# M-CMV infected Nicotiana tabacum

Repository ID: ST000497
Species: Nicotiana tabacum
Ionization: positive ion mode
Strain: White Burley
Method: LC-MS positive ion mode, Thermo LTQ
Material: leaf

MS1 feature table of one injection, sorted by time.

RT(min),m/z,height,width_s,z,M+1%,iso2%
5.41,303.3,2.4e5,1,-,-,-
5.41,559.5,1.9e5,2,-,-,-
5.42,324.1,3.8e6,2,1,21,2
5.42,329.4,9.3e5,2,1,26,4
5.42,271.3,8.8e5,2,1,23,9
5.42,323.4,4.0e5,2,-,-,-
5.42,307.2,1.2e5,2,-,-,-
5.42,397.2,9.8e4,2,1,22,-
5.43,518.6,8.7e4,1,1,39,-
5.43,304.3,1.0e6,2,1,29,-
5.43,309.3,1.6e5,2,1,21,-
5.43,287.0,1.5e5,2,-,-,-
5.45,937.8,1.4e6,4,1,49,17
5.45,932.4,5.1e5,5,1,47,16
5.45,537.6,1.4e5,2,1,27,10
5.45,532.3,1.2e5,2,1,23,-
5.45,931.7,8.8e4,6,-,-,-
5.46,268.2,8.7e4,2,-,-,-
5.47,701.6,1.2e5,24,-,-,-
5.48,316.2,1.6e5,2,1,34,-
5.48,299.3,8.0e4,2,-,-,-
5.48,321.4,7.2e4,2,-,-,-
5.48,289.3,1.2e6,2,1,25,2
5.48,306.1,6.9e5,2,1,22,-
5.48,635.3,6.1e5,3,1,46,-
5.48,329.3,5.8e5,2,1,26,-
5.48,271.3,4.9e5,2,1,25,-
5.48,305.5,2.1e5,2,-,-,-
5.48,303.4,1.0e5,2,-,-,-
5.48,318.2,9.0e4,5,1,26,-
5.49,324.2,1.6e5,3,-,-,-
5.49,323.4,1.3e5,5,-,-,-
5.50,799.8,7.7e5,4,1,43,14
5.50,794.5,3.8e5,4,1,54,20
5.50,793.8,1.1e5,3,-,-,-
5.50,905.9,8.6e4,7,-,-,-
5.51,520.5,1.5e5,1,1,30,11
5.51,426.2,9.7e4,4,1,34,-
5.51,907.0,9.3e4,3,-,-,-
5.51,542.6,7.2e4,2,-,-,-
5.52,379.2,3.0e5,2,1,24,-
5.52,654.3,2.8e5,2,1,29,9
5.52,637.4,1.0e5,4,1,31,18
5.53,324.1,5.0e5,1,-,-,-
5.53,329.4,1.7e5,2,-,-,-
5.53,289.3,1.6e5,1,-,-,-
5.55,769.7,1.9e5,3,1,55,16
5.55,764.4,1.2e5,3,1,49,20
5.55,520.5,1.0e5,1,1,31,-
5.56,86.3,8.0e4,3,-,-,-
5.56,963.8,1.1e5,4,1,68,-
5.58,627.2,1.5e5,2,-,-,-
5.58,758.3,7.4e4,4,-,-,-
5.58,320.2,6.5e5,1,1,21,-
5.58,325.4,4.3e5,1,1,16,-
5.58,626.4,8.7e4,5,-,-,-
5.60,329.4,1.3e5,3,-,-,-
5.60,289.3,1.1e5,2,-,-,-
5.60,271.3,1.0e5,2,-,-,-
5.61,332.3,1.3e5,2,-,-,-
5.61,885.7,9.5e5,10,1,60,22
5.61,90.9,3.2e5,1,-,-,-
5.61,721.8,2.0e5,3,1,41,-
5.61,259.3,1.5e5,1,-,-,-
5.61,327.3,1.5e5,2,-,-,-
5.61,337.4,7.6e4,2,1,22,-
5.61,307.4,7.6e4,2,-,-,-
5.61,489.6,7.1e4,2,1,36,-
5.62,907.7,5.5e5,5,1,67,25
5.62,518.5,3.3e5,1,1,28,-
5.62,122.8,1.9e5,1,-,-,-
5.62,308.2,7.3e4,2,-,-,-
5.63,496.6,1.5e5,2,1,27,-
5.63,95.5,8.2e4,6,-,-,-
5.66,444.3,3.2e5,2,1,26,7
5.66,959.8,2.4e5,3,1,57,17
5.66,954.4,1.2e5,3,1,38,25
5.66,449.6,7.9e4,2,1,30,-
5.66,372.3,1.2e5,2,1,32,-
5.66,377.5,1.1e5,2,1,29,-
5.67,536.2,2.4e5,3,1,44,-
5.67,699.7,1.6e5,13,-,-,-
5.67,538.2,8.5e4,3,1,31,18
5.68,271.3,1.3e5,4,-,-,-
5.69,412.3,2.8e5,2,1,30,6
5.71,951.8,1.3e5,3,1,42,-
5.72,306.1,6.2e5,2,1,19,3
5.72,256.4,4.9e5,2,1,20,-
5.72,289.3,1.7e5,3,1,27,-
5.72,278.5,1.0e5,2,-,-,-
5.72,832.2,8.0e4,4,1,60,-
5.72,829.8,7.6e4,2,1,52,-
5.73,305.5,1.5e5,2,-,-,-
5.73,311.4,1.4e5,2,1,28,-
5.76,282.4,2.4e5,2,1,16,5
5.76,630.4,2.1e5,3,1,50,15
5.76,635.7,1.5e5,2,1,37,10
5.77,683.1,1.1e7,2,1,23,4
5.77,348.2,9.4e6,2,1,21,3
5.77,353.4,3.8e6,2,1,21,3
